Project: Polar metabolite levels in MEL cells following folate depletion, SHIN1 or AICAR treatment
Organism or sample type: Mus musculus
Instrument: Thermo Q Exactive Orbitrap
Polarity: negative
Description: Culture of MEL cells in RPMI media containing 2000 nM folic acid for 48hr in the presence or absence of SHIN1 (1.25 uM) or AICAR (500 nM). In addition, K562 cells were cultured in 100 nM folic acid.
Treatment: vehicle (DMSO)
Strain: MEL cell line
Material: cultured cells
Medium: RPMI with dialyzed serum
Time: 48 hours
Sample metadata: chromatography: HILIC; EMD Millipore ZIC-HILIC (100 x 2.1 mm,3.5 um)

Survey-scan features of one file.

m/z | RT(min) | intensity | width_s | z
142.996 | 4.31 | 4.5e5 | 21 | -
262.056 | 4.31 | 4.1e5 | 48 | -
163.015 | 4.31 | 4.1e5 | 16 | -
319.047 | 4.31 | 3.8e5 | 7 | -
393.084 | 4.31 | 3.6e5 | 6 | -
304.067 | 4.31 | 3.5e5 | 56 | 1
390.068 | 4.31 | 3.4e5 | 30 | -
365.036 | 4.31 | 3.1e5 | 9 | -
392.049 | 4.31 | 2.9e5 | 9 | -
435.058 | 4.31 | 2.8e5 | 11 | -
184.025 | 4.31 | 2.8e5 | 71 | -
320.067 | 4.31 | 2.8e5 | 13 | -
332.062 | 4.31 | 2.7e5 | 24 | -
88.988 | 4.31 | 2.5e5 | 28 | -
228.996 | 4.31 | 2.2e5 | 21 | -
215.019 | 4.31 | 2.2e5 | 29 | -
309.046 | 4.31 | 2.0e5 | 6 | -
71.011 | 4.31 | 1.8e5 | 16 | -
253.046 | 4.31 | 1.8e5 | 37 | -
323.079 | 4.31 | 1.8e5 | 11 | -
376.069 | 4.31 | 1.7e5 | 7 | -
201.023 | 4.31 | 1.4e5 | 48 | -
314.091 | 4.31 | 1.4e5 | 21 | -
350.073 | 4.31 | 1.4e5 | 33 | -
231.050 | 4.31 | 1.2e5 | 44 | -
433.079 | 4.31 | 1.2e5 | 14 | -
505.097 | 4.31 | 1.1e5 | 16 | -
464.065 | 4.31 | 1.1e5 | 19 | -
278.051 | 4.31 | 1.1e5 | 23 | -
85.999 | 4.31 | 1.0e5 | 26 | -
297.072 | 4.31 | 1.0e5 | 23 | -
235.045 | 4.31 | 9.1e4 | 26 | -
140.046 | 4.31 | 7.8e4 | 10 | -
82.030 | 4.31 | 7.6e4 | 16 | -
393.031 | 4.31 | 7.4e4 | 20 | -
319.030 | 4.31 | 7.4e4 | 23 | -
378.085 | 4.31 | 7.0e4 | 19 | -
165.067 | 4.31 | 6.6e4 | 14 | -
298.056 | 4.34 | 4.5e5 | 30 | 1
367.052 | 4.34 | 4.0e5 | 27 | -
359.073 | 4.34 | 4.0e5 | 16 | 1
285.072 | 4.34 | 1.8e5 | 27 | -
523.110 | 4.34 | 1.1e5 | 14 | -
129.038 | 4.34 | 9.6e4 | 38 | -
496.093 | 4.34 | 7.2e4 | 11 | -
477.099 | 4.36 | 5.0e5 | 17 | 1
177.030 | 4.36 | 1.7e5 | 16 | -
74.025 | 4.36 | 1.3e5 | 17 | -
224.056 | 4.36 | 1.2e5 | 18 | -
305.062 | 4.36 | 8.6e4 | 29 | -
348.083 | 4.36 | 8.5e4 | 27 | -
139.015 | 4.36 | 8.5e4 | 10 | -
377.072 | 4.36 | 8.3e4 | 17 | -
394.965 | 4.36 | 7.2e4 | 14 | -
102.975 | 4.38 | 1.6e5 | 24 | -
128.968 | 4.38 | 6.6e4 | 10 | -
423.097 | 4.41 | 6.0e5 | 41 | 1
220.018 | 4.41 | 3.2e5 | 17 | -
317.062 | 4.41 | 2.7e5 | 33 | -
226.035 | 4.41 | 2.2e5 | 11 | -
423.078 | 4.41 | 2.0e5 | 31 | -
134.047 | 4.41 | 1.7e5 | 26 | -
292.067 | 4.41 | 1.1e5 | 33 | -
252.044 | 4.41 | 9.2e4 | 23 | -
321.082 | 4.41 | 6.6e4 | 26 | -
175.035 | 4.43 | 1.1e5 | 11 | -
399.041 | 4.43 | 9.6e4 | 16 | -
153.990 | 4.45 | 8.8e5 | 26 | 1
75.026 | 4.45 | 3.2e5 | 17 | -
111.008 | 4.45 | 1.8e5 | 16 | -
439.036 | 4.45 | 1.5e5 | 11 | -
263.004 | 4.45 | 8.0e4 | 10 | -
441.052 | 4.48 | 4.2e5 | 18 | 1
357.074 | 4.48 | 2.2e5 | 16 | -
103.012 | 4.48 | 1.2e5 | 6 | -
125.996 | 4.48 | 1.2e5 | 27 | -
102.994 | 4.48 | 1.1e5 | 18 | -
319.077 | 4.48 | 8.6e4 | 14 | -
157.014 | 4.50 | 9.5e5 | 14 | 1
445.090 | 4.50 | 1.8e5 | 18 | -
278.023 | 4.50 | 1.2e5 | 30 | -
305.015 | 4.50 | 1.2e5 | 34 | -
444.094 | 4.50 | 9.0e4 | 9 | -
287.050 | 4.50 | 7.9e4 | 9 | -
171.077 | 4.52 | 2.4e5 | 21 | -
127.015 | 4.52 | 1.5e5 | 27 | -
291.035 | 4.52 | 1.4e5 | 30 | -
347.062 | 4.52 | 1.2e5 | 20 | -
268.046 | 4.52 | 1.1e5 | 20 | -
156.027 | 4.52 | 9.6e4 | 7 | -
353.036 | 4.55 | 3.7e5 | 18 | -
273.025 | 4.55 | 2.5e5 | 47 | -
144.002 | 4.55 | 2.1e5 | 16 | -
133.050 | 4.55 | 1.6e5 | 47 | -
862.584 | 4.55 | 7.4e4 | 11 | -
356.078 | 4.55 | 7.0e4 | 9 | -
157.014 | 4.57 | 8.6e5 | 6 | -
207.014 | 4.57 | 1.4e5 | 16 | -
129.055 | 4.57 | 9.6e4 | 74 | -
112.999 | 4.57 | 8.9e4 | 36 | -
347.023 | 4.60 | 3.3e5 | 13 | -
381.031 | 4.60 | 1.2e5 | 40 | -
244.015 | 4.60 | 1.0e5 | 36 | -
251.040 | 4.62 | 9.5e5 | 17 | -
127.003 | 4.62 | 2.9e5 | 11 | -
320.955 | 4.62 | 2.9e5 | 47 | -
380.083 | 4.62 | 2.5e5 | 16 | -
301.067 | 4.62 | 1.6e5 | 53 | -
135.018 | 4.62 | 1.5e5 | 18 | -
394.964 | 4.62 | 1.2e5 | 7 | -
112.985 | 4.62 | 1.0e5 | 41 | -
103.008 | 4.64 | 4.6e5 | 20 | -
237.025 | 4.64 | 3.8e5 | 11 | -
288.929 | 4.64 | 3.3e5 | 20 | -
449.037 | 4.64 | 2.7e5 | 16 | -
313.037 | 4.64 | 2.5e5 | 17 | -
466.083 | 4.64 | 1.6e5 | 21 | -
160.061 | 4.64 | 1.3e5 | 41 | -
361.022 | 4.64 | 8.5e4 | 17 | -
122.024 | 4.64 | 7.8e4 | 37 | -
210.986 | 4.67 | 7.2e5 | 28 | -
115.999 | 4.67 | 5.1e5 | 17 | -
117.014 | 4.67 | 3.2e5 | 18 | -
199.072 | 4.67 | 2.3e5 | 24 | -
138.019 | 4.67 | 1.0e5 | 69 | -
388.020 | 4.67 | 1.0e5 | 16 | -
117.052 | 4.67 | 9.9e4 | 11 | -
338.036 | 4.67 | 8.8e4 | 11 | -
274.025 | 4.69 | 9.8e5 | 16 | -
331.011 | 4.69 | 9.6e5 | 11 | 1
433.023 | 4.69 | 7.8e5 | 16 | 1
289.037 | 4.69 | 6.0e5 | 24 | -
132.012 | 4.69 | 4.1e5 | 11 | -
117.023 | 4.69 | 3.9e5 | 18 | -
330.015 | 4.69 | 3.4e5 | 9 | -
418.031 | 4.69 | 3.3e5 | 16 | -
308.991 | 4.69 | 3.3e5 | 14 | -
290.056 | 4.69 | 3.2e5 | 20 | -
389.016 | 4.69 | 3.0e5 | 21 | -
480.992 | 4.69 | 2.9e5 | 9 | -
307.030 | 4.69 | 2.3e5 | 30 | -
513.018 | 4.69 | 2.1e5 | 7 | -
259.026 | 4.69 | 1.8e5 | 13 | -
377.033 | 4.69 | 1.5e5 | 18 | -
117.027 | 4.69 | 1.2e5 | 16 | -
227.019 | 4.69 | 9.6e4 | 56 | -
432.059 | 4.69 | 9.0e4 | 13 | -
117.009 | 4.69 | 8.4e4 | 14 | -
332.042 | 4.69 | 7.5e4 | 60 | -
419.027 | 4.71 | 9.2e5 | 14 | 1
300.987 | 4.71 | 7.6e5 | 11 | -
210.040 | 4.71 | 3.6e5 | 16 | -
234.007 | 4.71 | 3.1e5 | 17 | -
477.068 | 4.71 | 3.0e5 | 28 | -
329.012 | 4.71 | 3.0e5 | 17 | -
111.008 | 4.71 | 2.7e5 | 11 | -
182.994 | 4.71 | 1.9e5 | 6 | -
194.042 | 4.71 | 1.8e5 | 27 | -
288.041 | 4.71 | 1.7e5 | 13 | -
467.053 | 4.71 | 1.6e5 | 28 | -
347.042 | 4.71 | 1.5e5 | 27 | -
677.045 | 4.71 | 1.5e5 | 17 | -
131.035 | 4.71 | 1.4e5 | 20 | -
351.019 | 4.71 | 1.2e5 | 30 | -
176.028 | 4.71 | 1.2e5 | 24 | -
347.062 | 4.71 | 1.2e5 | 23 | -
281.051 | 4.71 | 1.1e5 | 16 | -
112.971 | 4.71 | 8.6e4 | 10 | -
448.997 | 4.71 | 8.3e4 | 13 | -
247.063 | 4.71 | 8.3e4 | 13 | -
73.029 | 4.74 | 7.2e5 | 17 | -
333.027 | 4.74 | 3.1e5 | 17 | -
361.038 | 4.74 | 2.9e5 | 21 | -
254.030 | 4.74 | 2.8e5 | 13 | -
158.046 | 4.74 | 2.3e5 | 20 | -
400.997 | 4.74 | 1.6e5 | 9 | -
198.965 | 4.74 | 1.4e5 | 21 | -
166.051 | 4.74 | 1.3e5 | 28 | -
267.035 | 4.74 | 1.1e5 | 7 | -
261.025 | 4.74 | 9.4e4 | 31 | -
645.018 | 4.74 | 8.8e4 | 13 | -
243.012 | 4.76 | 1.0e6 | 36 | -
87.009 | 4.76 | 6.1e5 | 47 | -
152.980 | 4.76 | 5.1e5 | 28 | -
85.029 | 4.76 | 4.5e5 | 17 | -
498.109 | 4.76 | 4.1e5 | 16 | -
477.051 | 4.76 | 3.3e5 | 14 | -
440.068 | 4.76 | 3.2e5 | 21 | -
96.977 | 4.76 | 2.2e5 | 69 | -
198.004 | 4.76 | 1.0e5 | 20 | -
687.077 | 4.76 | 8.4e4 | 9 | -
379.068 | 4.78 | 6.6e5 | 23 | -
174.040 | 4.78 | 5.6e5 | 37 | -
112.004 | 4.78 | 5.4e5 | 20 | -
481.023 | 4.78 | 4.4e5 | 21 | -
509.078 | 4.78 | 4.2e5 | 20 | 1
172.957 | 4.78 | 3.9e5 | 6 | -
392.063 | 4.78 | 3.3e5 | 26 | -
104.035 | 4.78 | 2.5e5 | 16 | -
345.027 | 4.78 | 2.4e5 | 14 | -
